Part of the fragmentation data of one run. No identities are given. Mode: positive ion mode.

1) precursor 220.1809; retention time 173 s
123.1153(50)
130.9592(47)
149.1192(42)
151.0529(76)
158.9813(109)
161.0527(847)
166.9283(33)
174.0027(57)
175.2127(38)
176.0581(65)
178.1548(67)
190.9778(47)
197.9907(43)
200.0844(47)
201.0227(135)
202.1144(999)
202.9612(67)
208.9281(53)

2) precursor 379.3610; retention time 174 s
171.1313(716)
199.9908(445)
214.1551(519)
235.0837(574)
251.0849(641)
252.9101(427)
268.1246(791)
293.1643(430)
305.0053(599)
309.3185(458)
310.2200(651)
316.0692(633)
330.7902(641)
331.9162(454)
332.1400(423)
334.0083(999)
336.8659(506)
342.1035(727)
347.9905(464)
353.6514(419)
355.0939(467)
357.4406(674)
360.0068(870)
360.1673(536)
361.1912(608)
362.0959(568)
363.0310(567)
364.9592(414)

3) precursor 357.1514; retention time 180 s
133.0467(999)
134.0436(159)
145.0306(835)
146.0242(136)
151.0939(159)
163.0494(251)
177.0415(605)
189.0436(140)
195.0866(207)
207.0197(269)
247.2261(152)
251.0722(493)
264.1156(128)
265.1175(213)
268.0527(154)
269.0486(229)
282.0078(185)
294.0529(173)
295.9531(148)
307.1788(141)
309.9715(175)
313.0649(463)
337.1349(202)
337.4197(157)
337.9958(331)
338.1833(159)
339.2411(430)
340.1353(248)

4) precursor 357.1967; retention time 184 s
133.0778(999)
145.0517(361)
151.0240(160)
163.0851(111)
177.0424(132)
177.9558(68)
188.9186(166)
195.0560(136)
207.0726(234)
215.1087(91)
225.0071(63)
251.1217(166)
263.1462(106)
263.3267(81)
265.2667(239)
267.9650(81)
269.0699(127)
295.1176(129)
297.0449(98)
311.0179(137)
313.1516(178)
324.0692(105)
337.9481(98)
338.1965(89)
338.9211(105)
339.2122(280)
340.0573(172)
344.3661(86)

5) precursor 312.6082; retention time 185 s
117.0586(79)
133.0520(84)
145.0248(724)
146.0182(54)
174.9895(38)
176.0630(38)
177.0309(999)
178.0177(58)
188.0311(605)
188.9987(77)
207.0824(31)
237.9437(56)
294.0724(49)
295.1028(41)

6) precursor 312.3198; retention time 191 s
117.0924(72)
133.0576(46)
145.0455(755)
146.0525(70)
160.1148(32)
175.0176(94)
176.9834(999)
177.9530(86)
188.0191(616)
188.9359(67)
206.0361(62)
207.1080(32)
219.1577(34)
239.2392(32)
246.9464(30)
293.0109(64)
294.0017(80)

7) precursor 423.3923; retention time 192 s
160.0638(194)
196.0236(200)
238.9967(180)
241.0219(190)
251.9834(301)
257.9594(180)
271.9481(216)
313.1779(263)
325.9492(460)
336.0965(589)
338.2095(180)
339.1557(290)
348.7407(311)
355.3644(271)
363.1015(371)
365.1445(205)
386.0031(186)
386.8934(458)
388.0934(401)
389.9540(227)
392.9215(200)
396.8730(179)
404.0650(638)
404.8392(306)
405.2682(987)
406.0960(999)
407.2162(221)
420.1866(198)

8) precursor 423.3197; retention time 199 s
199.0356(168)
238.0665(275)
257.3054(170)
270.0217(202)
272.9180(164)
273.1644(194)
291.9579(221)
325.0859(287)
325.8671(335)
333.9909(165)
335.0089(184)
341.1127(203)
355.9904(170)
361.8081(184)
379.1602(999)
387.9975(287)
388.2146(249)
391.1556(174)
392.1063(217)
404.1488(561)
405.0713(308)
406.0488(548)
407.1175(177)
412.4613(182)
413.9967(194)
416.1782(254)
417.9594(187)
421.0423(185)

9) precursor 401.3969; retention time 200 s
133.0779(943)
134.0766(103)
145.0557(638)
163.1317(163)
170.9704(107)
177.0313(367)
189.0286(424)
195.0943(244)
207.0630(332)
215.0295(173)
233.1096(99)
239.1027(238)
251.0944(702)
283.1599(123)
284.1096(112)
295.1174(351)
299.1334(109)
313.0911(999)
339.1659(268)
356.1684(96)
357.1245(590)
371.0458(128)
377.1937(111)
381.1230(127)
382.1030(186)
383.1468(474)
384.0428(314)
385.0822(221)

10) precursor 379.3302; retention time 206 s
126.0843(233)
136.0352(497)
195.0471(225)
215.1157(326)
248.0867(278)
262.9906(210)
267.9955(999)
274.0228(310)
285.0106(286)
291.2404(176)
304.9904(183)
307.0170(382)
317.9742(184)
318.8724(318)
332.8351(244)
334.0632(598)
336.9220(214)
342.0024(185)
347.0917(208)
357.8993(244)
359.1256(350)
360.0537(905)
360.3739(383)
360.9058(413)
361.2856(575)
362.1409(858)
362.9957(452)
364.1154(248)

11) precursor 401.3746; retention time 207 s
133.0876(999)
145.0430(731)
151.0949(97)
163.0533(259)
177.0490(596)
189.0157(554)
195.0766(447)
196.0456(53)
207.0373(378)
208.0414(108)
211.0430(93)
215.0852(301)
221.0120(51)
225.0388(99)
239.0549(163)
251.0790(580)
269.1393(63)
283.1669(62)
295.1465(469)
296.1257(77)
313.1511(593)
339.0558(147)
357.1327(636)
358.1762(107)
381.1156(69)
382.1374(197)
383.1331(440)
384.0968(120)

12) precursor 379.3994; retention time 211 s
130.1468(119)
156.0447(125)
193.9639(337)
214.0146(125)
237.1772(175)
252.9986(127)
253.2957(155)
254.1156(167)
286.0842(230)
303.9349(136)
306.9823(238)
314.0842(119)
315.0011(218)
316.1446(163)
321.9595(129)
328.0027(123)
333.0722(217)
333.9851(117)
335.0992(255)
342.1525(292)
342.9440(376)
349.6782(116)
355.7258(223)
359.1580(472)
360.0384(999)
360.2240(311)
361.1220(380)
362.1514(315)

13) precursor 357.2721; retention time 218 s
119.1142(81)
133.0673(999)
134.0519(77)
145.0522(740)
150.9573(101)
162.8939(55)
171.0523(103)
177.0254(199)
177.9572(114)
189.0236(332)
195.0745(136)
207.0106(308)
232.7661(66)
234.9907(59)
251.0560(496)
252.1196(178)
269.0537(211)
269.2113(67)
283.2435(113)
295.0415(106)
295.2050(72)
311.0112(57)
313.1504(291)
337.2100(77)
338.0298(62)
339.1071(256)
340.2225(54)
343.0844(66)

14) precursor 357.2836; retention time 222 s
101.0543(66)
119.1097(38)
131.1300(36)
133.0837(999)
134.1011(38)
145.0570(427)
151.1062(77)
163.0210(107)
171.0601(78)
177.0461(272)
184.2298(36)
189.0417(297)
195.0687(224)
207.0580(189)
215.0978(82)
225.1249(31)
239.1425(37)
247.1248(31)
251.0926(292)
269.1198(103)
270.0273(33)
283.2982(33)
295.0891(128)
313.1206(171)
337.0842(39)
339.0621(124)
339.2988(40)
339.9678(47)

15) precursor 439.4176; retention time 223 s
136.0709(340)
253.0928(279)
263.0595(219)
276.9479(167)
289.7568(175)
296.0138(160)
307.1041(999)
333.0432(183)
339.1474(199)
351.0263(570)
355.0744(192)
369.9960(176)
377.1408(186)
378.1289(188)
379.1032(257)
395.0961(947)
396.0283(171)
397.1516(197)
402.0321(179)
404.9846(182)
414.9594(163)
418.0231(249)
419.1068(256)
420.0867(594)
421.0698(538)
422.0963(451)
423.1346(208)
428.9999(223)

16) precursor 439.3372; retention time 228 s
207.1692(411)
257.0548(208)
263.0195(568)
285.1444(193)
306.0221(234)
306.9952(497)
307.1784(228)
314.0436(385)
337.0764(236)
351.0980(470)
355.2094(279)
367.0488(287)
370.9949(215)
376.0462(272)
377.1431(284)
395.0974(999)
396.1522(512)
403.0374(193)
404.1165(227)
409.9281(293)
415.7754(238)
419.1822(275)
420.0480(566)
420.2282(221)
420.8151(318)
421.1138(630)
422.2599(584)
423.1126(425)

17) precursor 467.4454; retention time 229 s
184.9592(86)
194.1154(81)
199.1136(92)
255.9306(153)
261.8491(127)
299.1471(131)
305.1683(88)
306.1642(93)
308.8352(93)
311.3032(79)
318.1127(88)
378.9852(149)
379.1728(168)
391.1733(159)
392.0532(79)
405.1535(211)
419.1028(118)
421.0875(109)
423.1431(999)
424.9909(81)
430.1584(84)
431.0250(84)
432.0136(150)
447.2239(462)
448.1772(411)
448.3523(194)
449.1402(689)
449.8849(115)

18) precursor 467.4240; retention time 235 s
216.0842(104)
243.1781(129)
248.9590(60)
272.9602(137)
284.9597(65)
289.1490(180)
301.2705(66)
315.1468(111)
317.1472(234)
318.0219(215)
340.9908(191)
351.3969(407)
354.2719(376)
360.9995(142)
361.3030(209)
362.1457(70)
376.8341(100)
379.1893(289)
404.4279(146)
421.0220(215)
423.1331(999)
423.9581(66)
424.1818(95)
429.2091(166)
434.1473(90)
435.0951(702)
449.9909(145)
451.1240(465)

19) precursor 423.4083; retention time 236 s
155.0218(124)
193.1784(171)
215.1131(148)
217.0532(327)
229.0218(410)
238.0844(151)
264.0542(177)
271.1785(178)
273.0099(835)
282.3036(424)
288.9745(169)
335.2306(254)
336.1154(795)
347.0276(337)
361.1628(520)
362.0531(133)
375.0841(221)
376.9908(420)
379.0275(311)
379.2188(887)
381.0852(304)
388.9905(484)
394.1466(152)
402.9064(316)
404.2330(355)
405.1007(999)
405.3638(386)
406.0608(339)

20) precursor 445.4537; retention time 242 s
127.0858(51)
133.1012(999)
145.0361(335)
170.9998(119)
175.0458(81)
177.0417(496)
189.0407(375)
195.1068(173)
207.0450(178)
215.0728(436)
221.0528(148)
239.1075(479)
251.0784(409)
259.0116(49)
269.0549(116)
277.1576(67)
283.1566(95)
295.1257(366)
339.1334(370)
340.1613(54)
357.1714(762)
358.1358(72)
383.1227(88)
401.1949(478)
402.1566(61)
426.1161(47)
427.2511(230)
428.1948(69)

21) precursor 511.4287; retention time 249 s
192.9623(56)
245.0219(46)
257.0259(96)
280.1467(68)
305.0848(54)
313.0329(46)
336.0221(60)
365.0216(34)
377.2472(62)
379.1359(62)
405.0561(40)
405.4931(45)
408.9615(43)
423.2239(316)
443.1470(90)
449.1372(205)
449.3691(87)
450.1781(44)
451.2405(149)
465.1782(76)
467.1719(999)
468.1890(58)
472.7725(113)
480.2097(93)
493.3595(51)

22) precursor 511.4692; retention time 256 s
154.9591(101)
229.0529(46)
243.0517(40)
273.0528(90)
280.1464(47)
301.1781(62)
335.1777(69)
338.1467(55)
344.0216(39)
360.9930(69)
361.9896(37)
379.1838(68)
405.0996(154)
406.1154(133)
423.2086(86)
435.7401(34)
438.8636(32)
449.1672(166)
450.9301(41)
451.9727(151)
459.0213(35)
467.1596(999)
467.4661(111)
468.1216(66)
473.7724(111)
478.4276(33)
493.2400(180)
494.1468(73)

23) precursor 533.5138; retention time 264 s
163.0164(258)
176.9711(830)
188.8669(416)
189.1462(203)
195.0029(170)
215.0014(214)
216.2095(150)
221.0529(394)
239.1939(504)
240.0776(176)
250.9776(501)
283.0916(629)
295.1440(237)
296.1156(160)
327.2249(172)
339.0945(665)
347.2406(131)
357.2505(192)
383.0641(171)
383.2645(199)
401.1447(224)
427.1132(377)
445.2269(999)
447.2717(200)
457.0529(165)
489.0656(279)
489.3242(779)
490.2470(420)

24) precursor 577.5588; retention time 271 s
177.0488(528)
189.0715(172)
195.1886(187)
215.1232(231)
233.0404(164)
239.1141(156)
250.9017(121)
251.1137(142)
259.0550(117)
264.9803(335)
283.1871(480)
295.1736(259)
296.2357(97)
321.7157(140)
326.1469(108)
338.8797(246)
339.1989(152)
340.1453(111)
357.1034(108)
383.1122(319)
384.0851(119)
446.1808(107)
465.0842(101)
470.9280(95)
471.2468(137)
489.2441(752)
533.1967(999)
558.8353(115)

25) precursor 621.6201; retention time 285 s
177.0894(153)
189.0069(219)
221.0392(680)
235.0841(206)
239.1481(292)
251.0819(185)
259.0863(300)
263.0220(144)
265.1137(165)
283.1512(606)
284.2922(230)
308.8970(206)
327.0730(286)
339.1357(580)
371.1873(241)
383.0051(174)
401.1476(167)
425.1781(177)
427.1641(157)
445.2218(215)
471.1655(191)
494.2717(158)
498.3163(153)
533.1671(694)
559.4590(154)
577.2328(999)
577.8657(176)
587.0958(296)

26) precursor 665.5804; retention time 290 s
189.0835(188)
215.0403(231)
219.8118(169)
221.1380(152)
232.9835(247)
239.0850(301)
251.1092(203)
277.1482(237)
283.1566(329)
295.1105(236)
309.1437(300)
327.1478(151)
339.1037(332)
341.0534(155)
383.1959(444)
427.1347(311)
471.2842(149)
533.1940(281)
552.2100(275)
559.2081(140)
576.9053(322)
577.2590(999)
607.2859(189)
620.9418(227)
621.2496(673)
647.0578(207)
647.2734(350)
648.1519(272)

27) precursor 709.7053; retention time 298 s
215.0162(377)
220.0097(287)
233.0455(314)
239.0398(897)
259.1663(348)
283.1484(679)
309.0242(302)
327.0098(295)
327.1797(278)
339.1215(409)
367.0149(653)
371.1618(979)
383.1617(538)
427.1503(402)
445.2490(461)
471.1677(457)
489.1567(289)
559.1931(999)
568.9598(417)
577.2113(317)
578.3641(357)
621.1479(451)
621.3591(998)
629.8967(302)
665.3212(957)
675.1539(299)
690.5229(371)
691.2543(722)

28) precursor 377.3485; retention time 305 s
130.9424(314)
133.0736(722)
145.0021(342)
146.9278(259)
161.0755(274)
177.0423(277)
195.1263(297)
214.0473(730)
215.0408(358)
228.0421(348)
236.0819(496)
239.1202(492)
251.0726(627)
256.0255(301)
256.9279(454)
257.9933(505)
283.1144(331)
325.0225(293)
327.0971(766)
328.1877(299)
331.9908(292)
333.0989(999)
339.1221(432)
340.8315(664)
355.1736(472)
358.9847(589)
359.9628(500)
371.1509(284)

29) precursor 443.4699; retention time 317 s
133.0894(895)
145.0194(388)
177.1486(490)
188.9936(384)
192.0936(523)
214.0490(785)
236.0174(752)
258.1309(503)
283.1126(424)
295.1389(442)
327.2300(644)
339.1377(355)
371.1877(560)
378.9916(375)
383.1322(310)
399.1784(972)
407.0577(440)
410.0505(420)
411.0999(517)
412.1903(287)
413.0897(370)
415.2091(411)
421.2056(385)
424.1080(399)
425.2101(336)
427.1651(847)
432.7049(976)
433.2308(999)

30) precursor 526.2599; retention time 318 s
394.0067(35)
437.0008(41)
437.9506(327)
438.9628(118)
463.9871(168)
464.9116(48)
481.0045(87)
481.9524(999)
483.0022(306)
484.0146(50)
495.1779(66)
495.7022(43)
507.9695(67)

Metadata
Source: Fungi
MS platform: amaZon X
Preparation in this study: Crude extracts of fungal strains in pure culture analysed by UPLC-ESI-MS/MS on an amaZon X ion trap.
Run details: method: UPLC-ESI-MS/MS, amaZon X; setting: root endosphere isolate; material: crude extract of pure fungal culture
Title: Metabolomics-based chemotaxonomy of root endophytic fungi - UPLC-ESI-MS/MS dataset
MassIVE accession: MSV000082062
